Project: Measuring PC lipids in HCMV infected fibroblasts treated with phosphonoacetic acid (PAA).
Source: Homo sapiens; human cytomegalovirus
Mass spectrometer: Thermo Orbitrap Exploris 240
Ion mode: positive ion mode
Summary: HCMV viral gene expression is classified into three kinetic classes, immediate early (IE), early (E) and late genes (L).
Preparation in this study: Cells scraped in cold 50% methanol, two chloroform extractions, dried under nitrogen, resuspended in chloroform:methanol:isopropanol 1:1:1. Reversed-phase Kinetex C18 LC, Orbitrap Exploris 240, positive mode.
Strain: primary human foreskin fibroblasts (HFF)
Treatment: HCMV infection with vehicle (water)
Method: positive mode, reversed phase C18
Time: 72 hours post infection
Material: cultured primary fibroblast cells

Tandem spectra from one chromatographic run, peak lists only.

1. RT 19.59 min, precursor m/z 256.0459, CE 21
125.1072(138)
194.0093(690)
256.0459(999)

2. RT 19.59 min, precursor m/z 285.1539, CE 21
77.9984(80)
80.9477(115)
116.9661(394)
131.1305(86)
159.0132(585)
199.0444(111)
201.0601(571)
220.2095(88)
233.0694(88)
241.0914(368)
243.1067(999)
244.9475(100)
285.1538(981)

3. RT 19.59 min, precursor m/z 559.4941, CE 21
74.0554(484)
93.1007(648)
129.9260(538)
133.0521(464)
167.9144(582)
170.1539(999)
226.2200(458)
297.8520(469)
316.3559(444)
330.2436(516)
352.2966(461)

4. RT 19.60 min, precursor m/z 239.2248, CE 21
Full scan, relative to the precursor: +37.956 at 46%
102.1276(999)
136.1686(82)
175.1824(73)

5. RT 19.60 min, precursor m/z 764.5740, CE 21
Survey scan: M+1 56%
102.1277(999)
764.5742(346)

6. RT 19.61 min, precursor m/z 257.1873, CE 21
125.1071(10)
140.9145(8)
194.0093(14)
195.0128(25)
215.0759(10)
257.1877(999)

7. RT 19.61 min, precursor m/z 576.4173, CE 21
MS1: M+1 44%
88.1120(999)
102.1274(615)
140.8184(139)
239.2593(148)
576.4160(464)

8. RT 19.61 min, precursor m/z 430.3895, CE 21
60.0809(162)
64.9774(160)
81.0544(66)
158.9640(999)
301.3022(70)
332.0697(61)
345.1122(61)
360.0292(93)
415.6633(57)
430.3888(89)

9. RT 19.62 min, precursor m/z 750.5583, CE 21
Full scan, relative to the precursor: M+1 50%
88.1120(999)
750.5583(544)

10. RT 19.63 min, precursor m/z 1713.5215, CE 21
150.6466(830)
171.2206(815)
240.1057(867)
317.6104(999)
351.5760(933)
426.7847(919)
552.5366(871)
570.2365(842)
579.8454(983)
606.0165(974)

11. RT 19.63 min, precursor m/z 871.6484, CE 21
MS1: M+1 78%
195.0888(100)
209.2012(999)
294.8819(107)
399.8746(118)
500.7175(110)
514.2427(106)

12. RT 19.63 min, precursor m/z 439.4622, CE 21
55.9824(793)
113.9900(888)
226.0519(850)
305.7211(862)
401.3417(999)

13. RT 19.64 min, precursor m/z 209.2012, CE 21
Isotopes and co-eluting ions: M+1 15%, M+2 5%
149.0232(42)
167.0340(7)
209.2010(999)

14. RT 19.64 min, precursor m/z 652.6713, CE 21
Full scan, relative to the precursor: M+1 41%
88.1120(999)
211.0958(66)
249.9944(66)
565.5637(153)
652.6710(450)

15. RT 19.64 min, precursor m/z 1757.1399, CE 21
161.4257(841)
203.1288(800)
219.7930(760)
277.6783(821)
283.2564(747)
283.8260(839)
327.6917(839)
514.8306(800)
685.0911(895)
1067.2302(999)
1436.5950(901)
1530.2052(797)

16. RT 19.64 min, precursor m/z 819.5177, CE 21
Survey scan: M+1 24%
89.8930(457)
105.9587(546)
156.1750(999)
283.2171(571)
364.6873(531)
397.9552(520)
427.1456(486)
429.2379(612)
441.9192(516)
514.4182(504)

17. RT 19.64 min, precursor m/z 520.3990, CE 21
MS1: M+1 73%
102.1277(999)
119.0618(485)
171.9400(446)
236.1963(522)
304.1805(502)
362.9170(466)
400.1286(420)
455.2515(472)
488.6650(480)

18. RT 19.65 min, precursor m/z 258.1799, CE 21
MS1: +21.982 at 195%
50.0059(28)
53.9805(31)
90.0295(28)
146.8377(32)
151.1427(27)
196.0042(92)
258.1791(999)

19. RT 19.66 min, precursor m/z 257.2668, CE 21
62.0758(10)
62.9379(9)
195.0123(27)
212.2506(11)
251.8719(9)
257.2669(999)

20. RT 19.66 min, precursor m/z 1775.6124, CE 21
245.9365(739)
277.5897(777)
354.1447(999)
383.6679(984)
480.1621(908)

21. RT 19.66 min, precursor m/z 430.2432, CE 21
60.0809(193)
64.9775(103)
91.0231(66)
98.9842(70)
158.9640(999)
274.9831(89)
430.2431(845)

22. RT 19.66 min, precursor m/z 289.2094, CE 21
78.1123(129)
88.1121(999)
92.8644(99)
134.0302(108)
146.0660(120)
176.9238(119)
197.1395(121)
201.0921(111)
210.2239(114)
222.1309(125)

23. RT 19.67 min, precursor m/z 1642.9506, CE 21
169.0092(784)
237.0177(712)
682.7419(814)
1080.1427(672)
1385.4277(689)
1534.1357(999)

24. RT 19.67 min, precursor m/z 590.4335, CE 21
88.0572(140)
102.1277(999)
113.8833(130)
119.0614(154)
203.9675(132)
237.0150(124)
244.9267(152)
330.8438(123)
452.3344(147)
455.7547(121)
590.4327(286)

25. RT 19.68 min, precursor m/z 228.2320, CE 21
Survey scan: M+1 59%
168.1746(173)
172.0607(26)
204.0028(25)
228.2322(999)

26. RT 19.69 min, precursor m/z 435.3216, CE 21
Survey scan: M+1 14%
55.0135(342)
64.9504(283)
65.0077(286)
98.0689(327)
435.3251(999)

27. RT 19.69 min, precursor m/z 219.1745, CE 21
177.0917(23)
219.1743(999)

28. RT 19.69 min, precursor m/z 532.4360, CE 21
86.8799(247)
89.9848(266)
127.1419(287)
139.9375(255)
142.1225(999)
191.8473(290)
192.0555(284)
365.0220(268)
518.4487(308)

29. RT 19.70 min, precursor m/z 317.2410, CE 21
75.9986(78)
102.1276(999)
131.9977(72)
132.1656(82)
157.0050(71)

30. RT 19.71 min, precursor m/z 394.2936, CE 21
131.8503(313)
150.0266(999)
151.0278(424)
209.1171(980)
230.9895(329)
394.2976(565)

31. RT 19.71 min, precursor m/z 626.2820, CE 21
67.0799(160)
88.1119(999)
133.0521(171)
141.0324(199)
164.0231(180)
205.2137(170)
395.3382(176)
443.8015(186)

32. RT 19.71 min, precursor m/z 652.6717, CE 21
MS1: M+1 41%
88.1120(999)
119.0995(145)
363.8894(143)
472.9554(193)
495.4691(144)
611.2004(140)

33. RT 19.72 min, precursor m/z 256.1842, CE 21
125.1073(6)
194.0093(41)
256.1841(999)

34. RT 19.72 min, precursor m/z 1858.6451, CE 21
170.1552(964)
205.5301(919)
288.7728(926)
463.7130(881)
561.4537(857)
579.0944(864)
1789.2568(999)

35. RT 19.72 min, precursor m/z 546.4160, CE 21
79.9043(318)
134.9059(367)
146.8763(335)
156.1383(999)
451.6522(279)

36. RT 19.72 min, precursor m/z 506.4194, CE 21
54.9921(457)
82.0468(495)
103.8503(510)
116.1070(999)
122.0066(558)
318.3512(536)
486.2448(566)

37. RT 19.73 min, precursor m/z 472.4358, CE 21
55.0512(305)
102.1277(999)
113.8870(344)
126.1306(301)
130.8930(336)
149.1132(415)
242.2434(338)
285.9014(330)

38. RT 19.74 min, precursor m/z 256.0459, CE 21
125.1074(116)
157.0792(75)
194.0092(655)
256.0460(999)

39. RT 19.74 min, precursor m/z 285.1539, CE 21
71.0466(90)
116.9662(407)
159.0132(640)
180.0749(108)
201.0604(783)
235.1771(89)
241.0914(401)
243.1067(856)
285.1538(999)

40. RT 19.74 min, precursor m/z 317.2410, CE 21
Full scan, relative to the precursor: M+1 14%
58.9863(605)
102.1279(999)
103.1315(897)
123.8481(650)
140.8321(572)
140.8400(599)
213.0102(774)

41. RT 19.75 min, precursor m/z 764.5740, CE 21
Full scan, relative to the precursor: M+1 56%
102.1277(999)
764.5743(350)

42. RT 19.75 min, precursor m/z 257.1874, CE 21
53.9013(8)
55.8920(9)
68.0882(8)
71.9274(8)
157.0782(10)
195.0126(25)
257.1876(999)

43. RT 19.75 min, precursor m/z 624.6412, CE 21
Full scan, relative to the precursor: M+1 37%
88.1121(999)
169.0478(73)
221.0843(112)
233.8402(71)
239.0947(126)
249.0054(64)
295.1039(119)
366.6742(80)
537.5351(121)
565.5647(210)
601.5136(74)
624.6349(592)

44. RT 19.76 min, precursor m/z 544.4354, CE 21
64.9775(656)
103.8469(716)
158.9649(904)
167.9934(630)
173.8853(671)
227.0834(999)
252.2104(683)
272.8640(710)
361.6822(638)
373.0521(689)
453.1932(751)

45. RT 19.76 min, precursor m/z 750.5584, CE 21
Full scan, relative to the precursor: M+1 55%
88.1120(999)
750.5582(575)

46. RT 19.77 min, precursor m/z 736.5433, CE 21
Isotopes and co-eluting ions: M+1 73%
102.8907(28)
145.0224(27)
538.4275(29)
551.3267(74)
607.3911(126)
663.4523(128)
664.4562(30)
736.5416(999)

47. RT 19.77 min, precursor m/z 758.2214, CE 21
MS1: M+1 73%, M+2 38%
94.9639(32)
95.8855(38)
149.0450(83)
221.0846(81)
225.0430(46)
239.0957(58)
248.9182(28)
260.2016(28)
281.0514(126)
299.0616(260)
332.6873(28)
341.0169(62)
355.0692(160)
359.0273(130)
367.9070(30)
415.0360(97)
429.0892(139)
503.1075(123)
520.7869(31)
758.2211(999)

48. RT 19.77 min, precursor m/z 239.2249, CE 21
64.8840(86)
78.9309(93)
102.1277(999)
108.0927(96)
177.1663(107)
221.1170(80)

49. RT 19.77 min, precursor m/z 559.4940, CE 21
65.8943(542)
158.9639(950)
170.1541(931)
178.8454(519)
202.0666(999)
207.9826(532)
262.8646(489)
335.0004(504)
355.1561(463)
397.8697(484)

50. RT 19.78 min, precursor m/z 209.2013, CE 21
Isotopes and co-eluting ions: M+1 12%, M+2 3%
149.0233(36)
167.0343(7)
209.2010(999)

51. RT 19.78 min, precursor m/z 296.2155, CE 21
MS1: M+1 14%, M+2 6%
125.1072(210)
207.1855(412)
296.2154(999)

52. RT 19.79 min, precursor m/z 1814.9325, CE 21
158.7421(951)
496.2533(780)
1307.0624(999)

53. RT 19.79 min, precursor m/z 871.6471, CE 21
95.9551(105)
112.0346(111)
128.1220(109)
176.2018(128)
209.2009(999)
331.1258(110)
398.4868(122)
469.9169(137)
819.7144(123)

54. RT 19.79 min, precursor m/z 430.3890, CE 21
60.0808(214)
64.9774(182)
79.9653(66)
98.9840(128)
158.9640(999)
232.8360(69)
352.3893(73)
360.0273(101)
430.3904(107)

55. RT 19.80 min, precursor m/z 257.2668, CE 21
81.0998(10)
92.0875(10)
130.9820(9)
174.1054(11)
195.0125(30)
196.0047(17)
236.1068(10)
241.0500(10)
257.2668(999)

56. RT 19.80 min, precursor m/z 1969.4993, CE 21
244.0096(705)
403.6577(798)
444.5354(745)
1000.4167(940)
1716.2408(808)
1767.9650(999)

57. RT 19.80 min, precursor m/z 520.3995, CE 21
83.1141(792)
191.2471(999)
360.3522(825)

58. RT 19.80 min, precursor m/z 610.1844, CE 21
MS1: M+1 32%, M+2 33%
75.9936(110)
88.0386(103)
132.0189(126)
172.8959(127)
221.0841(156)
281.0529(126)
299.0622(138)
327.3847(117)
355.0697(889)
385.6653(108)
415.0333(147)
537.5347(273)
610.1848(999)

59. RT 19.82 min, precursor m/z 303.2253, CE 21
88.1121(120)
102.1277(999)
112.9098(50)
207.1853(52)

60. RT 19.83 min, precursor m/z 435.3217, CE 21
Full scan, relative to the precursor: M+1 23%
174.1025(265)
293.0412(290)
297.0829(264)
313.0158(278)
342.2292(311)
435.3246(999)
